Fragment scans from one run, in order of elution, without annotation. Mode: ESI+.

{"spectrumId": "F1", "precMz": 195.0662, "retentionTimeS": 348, "mz_array": [70.0257,83.0237,98.0255,109.0087,110.0390,123.0124,124.0805,138.0377,154.0479,195.0660], "intensity_array": [5,13,7,7,36,20,8,100,16,45]}

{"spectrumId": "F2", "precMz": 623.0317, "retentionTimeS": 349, "mz_array": [331.9420,393.9633,413.9700,415.9659,455.9825,475.9889,477.9847,540.0036,558.0150,623.0315], "intensity_array": [15,26,14,15,21,27,38,100,33,81]}

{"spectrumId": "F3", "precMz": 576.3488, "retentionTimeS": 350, "mz_array": [110.0390,116.0401,178.1110,183.1264,211.1238,223.1357,229.1355,251.1330,326.1941,331.2114], "intensity_array": [34,11,29,49,61,100,16,68,22,32]}

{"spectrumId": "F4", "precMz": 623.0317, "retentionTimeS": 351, "mz_array": [331.9417,393.9636,413.9697,415.9661,455.9816,475.9897,477.9846,540.0038,558.0148,623.0315], "intensity_array": [14,24,19,13,24,23,44,100,34,83]}

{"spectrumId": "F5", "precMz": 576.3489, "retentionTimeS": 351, "mz_array": [110.0384,116.0394,178.1107,183.1261,211.1226,223.1356,229.1357,251.1332,326.1968,331.2105], "intensity_array": [32,24,27,67,68,100,18,97,34,52]}

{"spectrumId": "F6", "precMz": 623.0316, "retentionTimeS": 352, "mz_array": [331.9430,393.9632,413.9705,415.9660,455.9818,475.9898,477.9852,540.0034,558.0145,623.0312], "intensity_array": [16,26,14,17,23,28,40,100,36,85]}

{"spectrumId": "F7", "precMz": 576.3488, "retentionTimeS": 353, "mz_array": [110.0396,116.0393,178.1120,183.1249,211.1234,223.1370,224.1396,251.1331,326.1944,331.2124], "intensity_array": [43,23,16,73,57,100,24,68,30,28]}

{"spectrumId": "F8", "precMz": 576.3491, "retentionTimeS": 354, "mz_array": [110.0400,138.0396,178.1095,183.1263,211.1242,223.1360,224.1401,251.1333,252.1368,326.1948], "intensity_array": [37,15,19,73,76,100,14,65,14,33]}

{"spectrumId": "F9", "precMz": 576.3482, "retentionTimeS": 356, "mz_array": [110.0400,116.0384,178.1097,183.1261,211.1237,223.1360,224.1412,251.1333,326.1958,576.3463], "intensity_array": [40,16,28,62,77,100,19,92,27,23]}

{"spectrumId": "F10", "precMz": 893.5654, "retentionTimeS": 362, "mz_array": [163.0357,383.2128,893.5640], "intensity_array": [1,1,100]}

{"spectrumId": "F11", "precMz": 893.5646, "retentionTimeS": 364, "mz_array": [229.1352,383.2194,384.2230,628.3492,891.4880,893.5663], "intensity_array": [1,1,1,1,1,100]}

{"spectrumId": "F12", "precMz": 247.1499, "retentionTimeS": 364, "mz_array": [83.0227,107.0293,120.0492,124.0565,125.0556,148.0593,154.0480,165.0889], "intensity_array": [12,11,6,100,7,33,6,6]}

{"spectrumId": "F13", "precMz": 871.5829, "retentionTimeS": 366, "mz_array": [145.0220,163.0352,163.1227,191.1571,337.2622,493.4368,511.4445,529.4598,530.4597,531.4623], "intensity_array": [16,23,21,16,13,11,10,100,36,8]}

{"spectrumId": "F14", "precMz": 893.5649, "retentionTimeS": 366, "mz_array": [383.2223,384.2225,893.5646], "intensity_array": [3,2,100]}

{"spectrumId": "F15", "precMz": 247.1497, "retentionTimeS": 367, "mz_array": [98.0272,107.0299,120.0491,124.0573,148.0588,153.0392,154.0477,165.0879], "intensity_array": [5,8,11,100,19,5,10,7]}

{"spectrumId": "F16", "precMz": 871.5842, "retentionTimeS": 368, "mz_array": [145.0223,163.0347,163.1248,191.1574,231.1926,337.2607,493.4359,511.4457,529.4590,530.4639], "intensity_array": [16,43,24,21,12,27,11,16,100,35]}

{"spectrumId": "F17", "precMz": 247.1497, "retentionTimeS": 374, "mz_array": [107.0292,120.0500,124.0575,125.0395,125.0581,148.0591,149.0628,154.0468,165.0906], "intensity_array": [9,6,100,5,7,23,5,12,9]}

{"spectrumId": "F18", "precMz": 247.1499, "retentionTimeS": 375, "mz_array": [83.0242,98.0283,107.0291,120.0480,124.0563,125.0604,148.0599,154.0490,166.0921,189.0882], "intensity_array": [5,5,7,12,100,8,36,6,5,5]}

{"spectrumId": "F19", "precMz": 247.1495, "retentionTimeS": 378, "mz_array": [70.0262,108.0302,120.0484,124.0564,125.0609,148.0608,149.0630,154.0464,165.0910], "intensity_array": [6,4,10,100,13,25,4,4,6]}

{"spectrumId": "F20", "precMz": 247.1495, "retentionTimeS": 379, "mz_array": [107.0286,120.0520,124.0569,125.0598,148.0597,149.0644,154.0502,165.0894], "intensity_array": [7,6,100,5,27,7,6,12]}

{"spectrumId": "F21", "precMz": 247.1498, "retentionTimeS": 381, "mz_array": [86.0596,107.0276,120.0493,124.0564,125.0596,148.0587,154.0458,165.0895], "intensity_array": [4,10,4,100,9,16,5,6]}

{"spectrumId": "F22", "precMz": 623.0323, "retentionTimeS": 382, "mz_array": [331.9430,393.9629,413.9706,415.9640,455.9824,475.9898,477.9860,540.0033,558.0136,623.0310], "intensity_array": [15,28,15,14,23,25,38,100,32,92]}

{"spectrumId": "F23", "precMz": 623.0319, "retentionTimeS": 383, "mz_array": [331.9429,393.9622,413.9686,415.9632,455.9799,475.9888,477.9850,540.0032,558.0144,623.0317], "intensity_array": [16,23,17,14,21,26,48,100,35,81]}

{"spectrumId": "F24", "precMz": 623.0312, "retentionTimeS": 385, "mz_array": [331.9433,393.9624,413.9701,415.9674,455.9816,475.9877,477.9844,540.0035,558.0152,623.0307], "intensity_array": [14,27,15,13,19,21,42,100,31,78]}

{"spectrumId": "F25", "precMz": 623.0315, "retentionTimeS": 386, "mz_array": [331.9419,393.9629,413.9704,415.9660,455.9825,475.9891,477.9835,540.0048,558.0130,623.0311], "intensity_array": [13,26,16,15,20,27,42,100,36,85]}

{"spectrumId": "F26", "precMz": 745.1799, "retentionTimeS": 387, "mz_array": [117.0615,228.9666,409.2666,438.7883,447.2872,725.5093,725.7261,743.3773,743.5092,745.1783], "intensity_array": [2,3,2,3,4,2,2,2,3,100]}

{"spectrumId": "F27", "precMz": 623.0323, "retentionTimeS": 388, "mz_array": [331.9427,393.9624,413.9690,415.9656,455.9830,475.9898,477.9854,540.0032,558.0139,623.0311], "intensity_array": [13,29,16,15,24,26,41,100,31,88]}

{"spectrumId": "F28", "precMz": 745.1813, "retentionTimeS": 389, "mz_array": [117.0606,172.9558,175.1115,200.9293,228.9608,380.2416,399.1900,685.4456,725.4917,745.1779], "intensity_array": [2,3,4,2,2,3,2,2,3,100]}

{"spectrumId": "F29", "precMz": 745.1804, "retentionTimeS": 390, "mz_array": [214.9481,228.9638,429.2752,467.2966,725.2471,725.4857,725.8455,737.4928,743.4990,745.1791], "intensity_array": [2,2,2,2,2,2,2,2,3,100]}

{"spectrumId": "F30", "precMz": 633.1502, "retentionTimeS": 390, "mz_array": [184.8679,214.9478,223.0427,225.0206,284.9958,301.0498,329.2353,357.0562,631.4634,633.1505], "intensity_array": [9,4,4,3,5,4,3,6,4,100]}

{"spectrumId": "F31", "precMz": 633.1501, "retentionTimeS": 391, "mz_array": [184.8670,223.0423,225.0410,268.9763,286.9959,329.2345,355.0593,356.0676,357.0607,633.1497], "intensity_array": [3,3,4,3,2,6,5,3,6,100]}

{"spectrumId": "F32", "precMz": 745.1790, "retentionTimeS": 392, "mz_array": [184.8693,215.1211,228.9611,313.1847,409.7616,438.2781,725.2320,743.3782,743.5009,745.1780], "intensity_array": [3,2,2,2,2,2,2,2,3,100]}

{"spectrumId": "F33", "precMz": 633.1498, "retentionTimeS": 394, "mz_array": [223.0470,299.0477,300.0528,301.0443,329.2305,330.2340,357.0592,358.0571,631.3947,633.1516], "intensity_array": [7,5,5,5,79,12,12,6,6,100]}

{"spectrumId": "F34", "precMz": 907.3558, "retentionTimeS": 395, "mz_array": [515.1913,907.3555], "intensity_array": [1,100]}

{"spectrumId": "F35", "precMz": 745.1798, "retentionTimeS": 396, "mz_array": [117.0611,157.0936,329.2315,351.2128,389.2403,468.3073,583.3965,725.2357,725.4877,745.1788], "intensity_array": [3,2,3,2,2,2,2,2,2,100]}

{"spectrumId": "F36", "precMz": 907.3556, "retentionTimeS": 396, "mz_array": [515.1910,907.3549], "intensity_array": [1,100]}

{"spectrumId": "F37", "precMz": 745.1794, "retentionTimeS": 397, "mz_array": [117.0600,186.0996,313.1842,409.2562,519.2535,554.8713,725.2394,742.4879,743.4669,745.1783], "intensity_array": [3,2,2,2,2,1,2,2,2,100]}

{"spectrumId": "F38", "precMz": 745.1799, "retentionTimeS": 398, "mz_array": [184.8656,215.1240,273.1761,313.1884,389.2433,409.2601,447.2878,467.3116,724.9904,745.1790], "intensity_array": [1,1,1,2,2,1,1,1,1,100]}

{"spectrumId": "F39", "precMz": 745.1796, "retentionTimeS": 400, "mz_array": [117.0606,186.1023,214.9515,409.2563,447.2812,612.4102,725.4837,743.5495,743.5836,745.1801], "intensity_array": [1,2,1,1,2,1,2,1,2,100]}

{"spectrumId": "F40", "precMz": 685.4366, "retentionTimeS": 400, "mz_array": [184.8669,186.9755,228.9641,230.0962,346.7786,356.2096,519.2589,683.3358,683.4332,685.4378], "intensity_array": [4,1,2,2,2,2,4,1,2,100]}

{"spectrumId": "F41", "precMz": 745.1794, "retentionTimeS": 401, "mz_array": [117.0600,186.0992,214.9488,380.2296,409.2583,467.3020,505.3336,621.4131,743.5030,745.1786], "intensity_array": [1,1,2,1,1,1,1,1,1,100]}

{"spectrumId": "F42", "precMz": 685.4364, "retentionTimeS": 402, "mz_array": [104.9593,184.8679,230.0940,243.1160,356.2079,519.2590,682.4761,683.3067,683.4384,685.4368], "intensity_array": [1,2,5,1,1,5,1,1,2,100]}

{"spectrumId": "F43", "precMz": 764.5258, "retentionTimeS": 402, "mz_array": [728.4980,744.8425,745.1798,745.5133,745.8495,761.5096,761.7557,762.0217,762.2543,764.5287], "intensity_array": [5,41,46,30,21,12,16,7,5,100]}

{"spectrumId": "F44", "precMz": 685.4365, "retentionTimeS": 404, "mz_array": [184.8684,186.9738,214.9463,230.0939,243.1157,519.2538,520.2600,681.7961,682.1389,685.4369], "intensity_array": [2,1,2,2,3,3,1,2,1,100]}

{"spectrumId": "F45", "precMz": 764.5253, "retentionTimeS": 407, "mz_array": [685.4444,744.8441,745.1781,745.5170,745.8470,761.5109,761.7631,762.0117,762.2683,764.5247], "intensity_array": [5,31,39,18,15,4,7,4,8,100]}

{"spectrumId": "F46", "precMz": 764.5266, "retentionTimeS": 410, "mz_array": [685.4366,744.8449,745.1772,745.5177,745.8482,761.5066,761.7526,762.0104,762.2633,764.5262], "intensity_array": [5,23,29,19,9,4,6,6,6,100]}

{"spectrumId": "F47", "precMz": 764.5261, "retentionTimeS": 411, "mz_array": [744.8457,745.1816,745.5135,745.8463,746.1793,761.5148,761.7620,762.0145,762.2604,764.5253], "intensity_array": [30,33,19,7,5,3,7,5,3,100]}

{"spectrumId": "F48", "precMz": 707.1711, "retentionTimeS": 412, "mz_array": [172.9566,214.9456,223.0429,301.0465,355.0597,356.0579,357.0554,428.2075,663.4529,707.1708], "intensity_array": [3,2,2,3,4,3,5,3,2,100]}

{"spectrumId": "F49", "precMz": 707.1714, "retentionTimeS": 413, "mz_array": [214.9495,223.0452,228.9637,355.0614,356.0594,357.0580,428.2046,551.3222,681.4677,707.1705], "intensity_array": [3,2,2,3,4,4,4,3,2,100]}

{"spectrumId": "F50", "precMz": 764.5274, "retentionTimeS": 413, "mz_array": [685.4320,744.8462,745.1771,745.5115,745.8531,761.7679,762.0139,762.2557,762.5047,764.5261], "intensity_array": [3,24,31,16,6,4,6,4,2,100]}

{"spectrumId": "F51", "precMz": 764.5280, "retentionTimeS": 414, "mz_array": [685.4341,744.8419,745.1782,745.5144,745.8443,761.5087,761.7648,762.0063,762.2675,764.5266], "intensity_array": [3,35,25,18,10,4,8,6,4,100]}

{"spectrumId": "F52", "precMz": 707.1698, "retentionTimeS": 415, "mz_array": [104.9621,172.9526,186.9757,214.9471,266.8803,428.2047,495.2628,681.1229,705.5143,707.1671], "intensity_array": [7,6,7,9,8,15,11,12,7,100]}

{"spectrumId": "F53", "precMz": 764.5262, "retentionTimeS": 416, "mz_array": [685.4311,744.8428,745.1787,745.5117,745.8389,750.7560,761.7653,762.0081,762.2605,764.5262], "intensity_array": [3,22,26,10,6,3,3,5,4,100]}

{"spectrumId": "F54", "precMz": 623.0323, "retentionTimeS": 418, "mz_array": [289.9274,393.9635,413.9678,455.9809,475.9876,477.9877,540.0032,541.0065,558.0126,623.0306], "intensity_array": [13,30,19,19,15,32,100,13,32,82]}

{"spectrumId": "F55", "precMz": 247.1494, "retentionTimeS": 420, "mz_array": [80.9104,124.0571,125.0601,148.0591,165.0884,184.8650], "intensity_array": [4,100,8,23,13,4]}

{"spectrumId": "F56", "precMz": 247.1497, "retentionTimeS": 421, "mz_array": [83.0245,107.0285,124.0567,125.0578,148.0592,149.0642,165.0891], "intensity_array": [7,8,100,6,28,4,11]}

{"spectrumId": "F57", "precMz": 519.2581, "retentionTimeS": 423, "mz_array": [123.0870,184.8663,237.0884,379.3380,444.3763,447.3903,517.3669,517.4026,517.4662,519.2570], "intensity_array": [2,12,3,2,2,2,2,2,3,100]}

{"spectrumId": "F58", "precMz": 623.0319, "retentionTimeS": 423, "mz_array": [331.9441,393.9628,413.9692,455.9821,475.9914,477.9848,540.0021,541.0050,558.0132,623.0311], "intensity_array": [17,30,14,22,26,51,100,16,38,88]}

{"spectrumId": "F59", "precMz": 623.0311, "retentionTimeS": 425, "mz_array": [331.9409,393.9632,413.9659,415.9622,455.9818,475.9891,477.9857,540.0023,558.0121,623.0305], "intensity_array": [15,20,11,16,25,28,38,100,37,99]}

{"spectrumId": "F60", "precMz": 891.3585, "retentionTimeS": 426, "mz_array": [184.8681,229.1394,383.2195,415.1363,416.1391,499.1940,627.3532,784.2100,847.2413,891.3595], "intensity_array": [1,1,1,5,2,1,1,1,1,100]}

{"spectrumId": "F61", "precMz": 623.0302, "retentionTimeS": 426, "mz_array": [331.9431,393.9654,413.9738,415.9614,455.9835,475.9915,477.9845,540.0019,558.0126,623.0294], "intensity_array": [14,26,19,18,22,30,42,100,39,77]}

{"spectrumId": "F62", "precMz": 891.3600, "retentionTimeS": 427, "mz_array": [383.2227,415.1353,416.1432,499.1980,500.2041,849.3170,891.3593], "intensity_array": [1,6,2,1,1,1,100]}

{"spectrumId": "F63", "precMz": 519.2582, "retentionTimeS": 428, "mz_array": [64.9393,104.9590,123.0858,184.8664,186.9723,444.3753,517.3544,517.4249,517.4542,519.2565], "intensity_array": [2,3,4,9,3,3,2,3,3,100]}

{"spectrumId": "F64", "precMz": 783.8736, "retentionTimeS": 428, "mz_array": [214.9468,739.7454,764.1906,764.5259,764.8621,765.1964,765.5262,781.1906,782.1910,783.8735], "intensity_array": [6,7,83,96,32,13,16,30,33,100]}

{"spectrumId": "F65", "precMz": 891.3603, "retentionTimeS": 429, "mz_array": [162.9683,383.2241,415.1374,416.1414,469.1853,499.1985,891.3602], "intensity_array": [1,1,6,1,1,2,100]}

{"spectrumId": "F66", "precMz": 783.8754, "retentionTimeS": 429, "mz_array": [739.7416,764.1939,764.5280,764.8625,765.2001,765.2516,765.5306,781.1926,782.1900,783.8773], "intensity_array": [7,90,88,45,25,8,22,82,76,100]}

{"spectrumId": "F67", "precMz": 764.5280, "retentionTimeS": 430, "mz_array": [102.0942,117.0609,254.9701,389.2432,685.4458,744.8451,745.1783,745.5134,762.0128,764.5281], "intensity_array": [1,1,1,2,1,4,3,3,1,100]}

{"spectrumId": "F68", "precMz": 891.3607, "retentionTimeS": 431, "mz_array": [214.9491,228.9619,245.1134,383.2133,415.1318,499.1861,764.5152,847.2481,889.5872,891.3583], "intensity_array": [3,4,3,3,5,3,3,4,3,100]}

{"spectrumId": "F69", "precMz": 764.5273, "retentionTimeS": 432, "mz_array": [102.0941,380.2404,438.2811,525.3442,685.4405,744.8435,745.1743,745.5145,745.8506,764.5266], "intensity_array": [1,1,1,1,2,2,3,1,1,100]}

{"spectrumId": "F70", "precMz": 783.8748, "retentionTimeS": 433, "mz_array": [764.1909,764.5264,764.8611,765.1940,765.5288,781.1909,782.1915,783.8744], "intensity_array": [30,41,28,11,7,100,72,54]}

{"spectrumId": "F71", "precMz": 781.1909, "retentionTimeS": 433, "mz_array": [357.0573,764.1931,764.5241,764.8577,765.5197,778.5256,778.8666,779.2024,779.5380,781.1906], "intensity_array": [4,32,32,15,6,4,17,26,24,100]}

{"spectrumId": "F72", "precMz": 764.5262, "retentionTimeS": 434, "mz_array": [102.0934,117.0596,389.2444,447.2870,685.4363,686.4323,744.8448,745.1760,745.5206,764.5270], "intensity_array": [1,1,1,1,1,1,2,1,1,100]}

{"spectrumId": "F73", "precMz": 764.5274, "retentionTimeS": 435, "mz_array": [102.0943,175.1094,447.2828,467.3048,496.3221,685.4341,744.8416,745.1815,761.5083,764.5264], "intensity_array": [1,1,1,1,1,2,1,2,1,100]}

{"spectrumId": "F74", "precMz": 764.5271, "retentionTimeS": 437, "mz_array": [102.0943,115.0443,186.1011,438.2757,525.3494,685.4352,744.8417,745.1713,750.9979,764.5264], "intensity_array": [1,1,1,1,1,2,1,1,1,100]}

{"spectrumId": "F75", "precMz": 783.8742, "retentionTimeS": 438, "mz_array": [739.7457,739.9994,764.1917,764.5262,764.8628,765.1937,765.2646,765.5244,781.1915,783.8738], "intensity_array": [4,5,70,69,40,25,7,12,5,100]}

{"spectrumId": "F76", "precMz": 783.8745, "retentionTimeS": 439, "mz_array": [740.0051,764.1934,764.5265,764.8597,765.1957,765.2510,765.5285,765.8552,780.1984,783.8747], "intensity_array": [5,60,50,31,17,6,8,3,4,100]}

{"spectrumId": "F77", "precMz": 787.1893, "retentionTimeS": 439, "mz_array": [764.1926,764.5247,764.8607,765.1976,765.5311,783.5386,783.8747,784.2081,784.5437,784.8784], "intensity_array": [48,67,47,27,9,70,100,67,37,15]}

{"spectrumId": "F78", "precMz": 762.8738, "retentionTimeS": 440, "mz_array": [102.0943,117.0580,175.1067,186.1027,380.2366,409.2578,447.2871,496.8280,554.3688,685.4329], "intensity_array": [100,54,50,52,46,51,51,48,47,67]}

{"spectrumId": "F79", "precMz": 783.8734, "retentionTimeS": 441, "mz_array": [764.1915,764.5251,764.8608,765.1950,765.2635,765.5256,765.7628,780.2776,782.2006,783.8732], "intensity_array": [44,50,28,15,3,6,3,3,4,100]}

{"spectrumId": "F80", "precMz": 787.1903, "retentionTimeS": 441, "mz_array": [764.1929,764.5262,764.8607,765.1965,765.5303,783.5386,783.8730,784.2101,784.5444,784.8751], "intensity_array": [50,74,44,25,13,64,100,75,35,16]}

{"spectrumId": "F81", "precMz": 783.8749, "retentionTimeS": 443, "mz_array": [764.1918,764.5265,764.8609,765.1925,765.2669,765.5214,765.8677,780.2722,780.5331,783.8737], "intensity_array": [62,62,36,14,5,9,3,4,6,100]}

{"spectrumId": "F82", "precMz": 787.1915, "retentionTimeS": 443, "mz_array": [764.1920,764.5258,764.8616,765.1962,765.5361,783.5396,783.8732,784.2081,784.5436,784.8775], "intensity_array": [56,66,48,22,8,68,100,70,35,15]}

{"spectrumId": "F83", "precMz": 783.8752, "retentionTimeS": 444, "mz_array": [701.4322,739.7455,764.1912,764.5276,764.8608,765.1982,765.2728,765.5280,765.7635,783.8745], "intensity_array": [5,2,48,50,30,13,7,8,3,100]}

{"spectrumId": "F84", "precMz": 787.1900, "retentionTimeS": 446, "mz_array": [764.1921,764.5269,764.8620,765.1945,765.5312,783.5392,783.8758,784.2093,784.5442,784.8747], "intensity_array": [52,57,39,22,11,72,100,74,36,15]}

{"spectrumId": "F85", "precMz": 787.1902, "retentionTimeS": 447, "mz_array": [764.1914,764.5276,764.8622,765.1962,765.5314,783.5400,783.8748,784.2089,784.5447,784.8773], "intensity_array": [44,48,40,19,8,70,100,73,32,17]}

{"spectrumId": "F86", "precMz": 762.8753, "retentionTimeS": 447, "mz_array": [102.0950,351.2121,380.2358,409.2617,525.3521,563.3769,685.4365,700.4866,700.8184,728.9901], "intensity_array": [91,48,66,59,84,49,100,47,47,54]}

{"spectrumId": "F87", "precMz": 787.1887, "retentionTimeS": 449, "mz_array": [764.1925,764.5278,764.8608,765.1957,783.2065,783.5401,783.8737,784.2080,784.5432,784.8794], "intensity_array": [35,41,32,14,7,64,100,65,33,13]}

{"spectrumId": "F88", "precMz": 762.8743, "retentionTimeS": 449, "mz_array": [102.0946,186.1007,380.2328,438.2769,467.2947,496.3199,525.3419,685.4405,759.1931,759.8569], "intensity_array": [75,46,48,50,57,52,47,100,54,45]}

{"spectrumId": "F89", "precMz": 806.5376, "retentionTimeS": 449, "mz_array": [764.1899,764.5250,764.8618,783.5416,783.8728,784.2077,784.5408,802.8845,803.2236,803.5588], "intensity_array": [38,52,39,89,100,77,34,37,35,25]}

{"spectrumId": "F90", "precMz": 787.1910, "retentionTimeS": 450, "mz_array": [764.1944,764.5266,764.8621,765.1957,765.5317,783.5397,783.8737,784.2086,784.5430,784.8771], "intensity_array": [32,38,31,12,6,71,100,75,38,17]}

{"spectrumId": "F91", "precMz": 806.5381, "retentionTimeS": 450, "mz_array": [764.1894,764.5236,764.8647,783.5363,783.8733,784.2068,784.5422,802.8835,803.2227,803.5497], "intensity_array": [24,53,26,85,100,92,32,30,42,34]}

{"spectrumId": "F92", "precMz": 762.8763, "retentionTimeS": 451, "mz_array": [101.0365,102.0938,186.1019,254.9659,389.2433,467.3028,496.3233,525.3419,685.4379,700.1499], "intensity_array": [37,100,40,65,40,55,36,43,88,39]}

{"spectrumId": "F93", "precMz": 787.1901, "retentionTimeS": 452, "mz_array": [764.1933,764.5280,764.8603,765.1972,765.5319,783.5409,783.8757,784.2098,784.5435,784.8769], "intensity_array": [29,41,26,16,8,76,100,79,44,16]}

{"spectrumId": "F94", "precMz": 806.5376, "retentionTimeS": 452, "mz_array": [764.1951,764.5262,764.8607,783.5431,783.8756,784.2085,784.5425,802.8860,803.2191,803.5579], "intensity_array": [34,34,27,94,100,83,37,46,48,49]}

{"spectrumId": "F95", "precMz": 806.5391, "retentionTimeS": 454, "mz_array": [764.1943,764.5268,783.5388,783.8753,784.2076,784.5431,802.8854,803.2211,803.5566,803.8918], "intensity_array": [27,41,99,97,70,47,45,100,41,33]}

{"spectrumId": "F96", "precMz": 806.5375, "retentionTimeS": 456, "mz_array": [764.1943,764.5217,783.5384,783.8735,784.2064,784.5426,802.8876,803.2241,803.5546,803.8900], "intensity_array": [21,19,89,100,75,27,38,61,44,27]}

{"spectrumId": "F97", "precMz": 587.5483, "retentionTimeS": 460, "mz_array": [104.9588,172.9544,184.8648,186.9747,254.9668,437.1838,519.2573,520.2619,521.2651,587.5483], "intensity_array": [5,4,3,2,3,2,39,12,2,100]}

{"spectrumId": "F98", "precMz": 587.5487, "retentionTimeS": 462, "mz_array": [104.9600,172.9546,184.8643,186.9757,303.1797,519.2574,520.2628,521.2659,585.5292,587.5472], "intensity_array": [4,4,2,3,2,42,12,2,3,100]}

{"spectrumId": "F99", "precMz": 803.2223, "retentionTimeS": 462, "mz_array": [765.7662,783.1944,783.5388,783.8755,784.2066,784.5474,784.8778,799.5583,801.5323,803.2249], "intensity_array": [6,11,85,100,60,22,11,9,6,97]}

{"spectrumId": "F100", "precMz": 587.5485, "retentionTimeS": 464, "mz_array": [90.9402,104.9590,123.0886,172.9563,184.8673,186.9714,519.2593,520.2614,585.4502,587.5470], "intensity_array": [2,4,2,5,4,3,31,11,3,100]}

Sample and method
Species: Paenibacillus
Mass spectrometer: impact HD
This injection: material: bacterial culture extract; medium: BHI; time: 48 h
Data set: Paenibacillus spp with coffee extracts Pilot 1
